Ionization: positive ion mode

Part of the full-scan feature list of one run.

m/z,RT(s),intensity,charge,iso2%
556.443,423,7.0e3,1,-
229.142,423,4.2e3,-,-
506.360,423,2.8e3,-,-
323.637,423,1.7e3,-,-
608.324,423,5.4e3,1,-
547.353,423,5.2e3,1,-
282.903,423,3.2e3,-,-
290.669,423,2.4e3,2,-
384.286,423,1.6e3,-,-
290.665,424,2.4e3,-,-
512.416,424,8.2e3,1,-
516.391,424,2.3e3,-,-
256.951,424,1.8e3,-,-
517.373,424,2.6e3,1,-
751.392,424,2.0e3,-,-
115.963,425,5.8e3,-,-
376.319,425,2.3e3,-,-
465.254,425,1.7e3,-,-
445.331,425,2.8e3,-,-
359.241,425,2.4e3,-,-
176.952,425,1.5e3,-,-
274.273,425,1.5e3,-,-
468.389,425,6.4e3,1,-
473.345,425,4.2e3,-,-
516.383,425,2.0e3,-,-
230.141,425,1.7e3,-,-
603.539,426,3.7e3,-,-
372.272,426,2.7e3,-,-
365.132,426,1.6e3,-,-
282.907,426,2.7e3,-,-
768.553,426,2.0e3,-,-
429.319,426,5.9e3,1,-
236.070,426,1.7e3,-,-
239.969,427,4.9e3,-,-
445.338,427,3.0e3,-,-
124.957,427,2.7e3,-,-
129.979,427,1.7e3,-,-
290.907,427,1.7e3,-,-
407.335,427,3.5e3,-,-
424.364,427,2.9e3,1,-
225.908,427,6.3e3,-,-
385.291,427,5.0e3,1,-
363.311,427,2.6e3,-,-
236.073,427,1.7e3,-,-
341.265,428,6.2e3,1,-
441.297,428,4.3e3,-,-
363.307,428,3.3e3,-,-
280.263,428,1.7e3,-,-
239.966,428,4.3e3,1,-
753.527,428,1.8e3,-,-
297.239,428,3.4e3,-,-
832.583,428,2.8e3,-,-
464.748,428,1.9e3,-,-
305.158,428,1.9e3,-,-
221.117,428,3.6e3,-,-
256.954,428,1.8e3,-,-
403.282,429,9.6e3,1,-
421.230,429,1.7e3,-,-
367.193,429,1.6e3,-,-
487.239,429,2.2e3,1,-
550.390,429,1.9e3,1,-
370.354,429,1.9e3,-,-
570.463,429,1.6e3,-,-
516.381,429,2.1e3,-,-
284.913,429,1.8e3,-,-
217.104,430,6.4e3,-,-
197.915,430,2.0e3,-,-
445.331,430,2.8e3,-,-
785.588,430,2.3e3,-,-
223.987,430,1.8e3,-,-
601.520,430,1.7e3,-,-
754.526,430,1.5e3,-,-
257.939,430,1.8e3,-,-
230.141,430,1.6e3,-,-
256.951,430,1.6e3,-,-
400.275,431,5.1e3,-,-
229.139,431,4.1e3,-,-
117.958,431,2.2e3,-,-
713.444,431,2.0e3,-,-
282.903,431,2.3e3,-,-
844.542,431,2.3e3,-,-
365.139,431,1.7e3,-,-
274.273,431,1.6e3,-,-
413.784,432,2.7e3,-,-
409.288,432,1.9e3,-,-
526.314,432,2.5e3,-,-
400.271,433,6.1e3,-,-
359.150,433,4.1e3,1,-
425.214,433,2.6e3,-,-
325.198,433,2.3e3,1,57
471.137,433,1.7e3,-,-
409.165,433,1.7e3,-,-
223.990,433,1.6e3,-,-
516.383,433,2.4e3,-,-
285.221,433,2.1e3,-,-
706.533,433,2.3e3,-,-
82.014,433,2.0e3,-,-
468.344,434,3.7e3,1,-
365.133,434,1.6e3,-,-
230.138,434,1.5e3,-,-
768.569,434,2.8e3,-,-
257.936,434,1.6e3,-,-
733.403,435,4.8e3,1,-
229.139,435,4.1e3,-,-
338.339,435,2.0e3,-,-
508.376,435,2.0e3,-,-
401.265,435,7.3e3,1,-
379.283,435,5.8e3,-,-
510.393,435,4.9e3,1,-
209.119,435,3.5e3,2,-
560.410,435,2.2e3,1,-
284.910,435,2.2e3,-,-
225.911,436,6.5e3,-,-
374.300,436,3.4e3,1,-
785.588,436,2.4e3,-,-
284.913,436,2.0e3,-,-
82.015,436,1.8e3,-,-
243.922,436,1.6e3,-,-
844.533,436,2.5e3,-,-
388.392,436,4.8e3,1,-
82.019,436,1.8e3,-,-
282.277,436,1.8e3,-,-
257.939,436,1.6e3,-,-
111.019,437,1.8e3,-,-
371.766,437,5.7e3,-,-
166.107,437,2.4e3,-,-
421.229,437,1.7e3,-,-
460.414,437,1.6e3,-,-
273.914,438,4.0e3,-,-
754.530,438,2.3e3,-,-
751.411,439,3.0e3,-,-
166.105,439,2.7e3,-,-
482.416,439,6.1e3,1,-
280.098,439,2.2e3,-,-
230.141,439,2.0e3,-,-
223.987,439,1.8e3,-,-
201.975,440,3.5e3,-,-
372.267,440,2.9e3,-,-
359.238,440,2.6e3,-,-
337.272,440,3.8e3,-,-
437.194,440,3.5e3,-,-
263.237,440,3.0e3,-,-
439.235,440,3.0e3,-,-
372.275,440,2.8e3,-,-
245.227,440,1.8e3,-,-
271.158,440,1.6e3,-,-
377.265,440,3.1e3,-,-
355.283,440,3.0e3,-,-
398.761,440,2.2e3,-,-
261.130,441,5.2e3,-,-
482.407,441,3.3e3,1,-
407.269,441,1.9e3,-,-
392.779,441,1.7e3,-,-
560.418,441,2.4e3,-,-
733.405,441,2.1e3,1,-
236.070,441,2.0e3,-,-
705.588,442,6.1e3,-,-
412.777,442,4.5e3,-,-
702.537,442,2.5e3,-,-
311.256,442,2.8e3,-,-
239.966,442,2.5e3,-,-
502.330,442,1.9e3,-,-
479.330,442,1.9e3,-,-
807.579,442,1.8e3,-,-
344.259,442,1.8e3,-,-
174.096,442,1.6e3,-,-
340.391,443,4.8e3,1,-
744.556,443,3.8e3,-,-
284.910,443,2.8e3,-,-
247.167,443,2.6e3,-,-
391.778,443,2.0e3,-,-
658.509,443,1.7e3,-,-
217.104,443,7.0e3,-,-
280.098,443,2.5e3,-,-
282.903,443,1.7e3,-,-
478.327,444,7.5e3,-,-
516.388,444,3.0e3,-,-
111.091,444,2.4e3,-,-
614.478,444,2.0e3,-,-
271.151,444,1.9e3,-,-
504.344,444,4.1e3,-,-
236.073,444,2.1e3,-,-
461.280,444,2.1e3,-,-
751.393,445,2.5e3,-,-
338.338,445,2.4e3,-,-
614.487,445,1.8e3,1,-
305.157,445,2.3e3,-,-
414.280,445,1.8e3,-,-
365.136,445,1.7e3,-,-
229.139,446,4.5e3,-,-
280.095,446,2.9e3,-,-
258.130,446,2.8e3,-,-
372.275,446,2.2e3,-,-
566.452,446,1.6e3,-,-
570.461,446,2.4e3,1,-
893.557,446,2.1e3,1,-
400.770,447,2.9e3,-,-
308.190,447,2.1e3,-,-
604.404,447,2.1e3,-,-
421.235,447,1.6e3,-,-
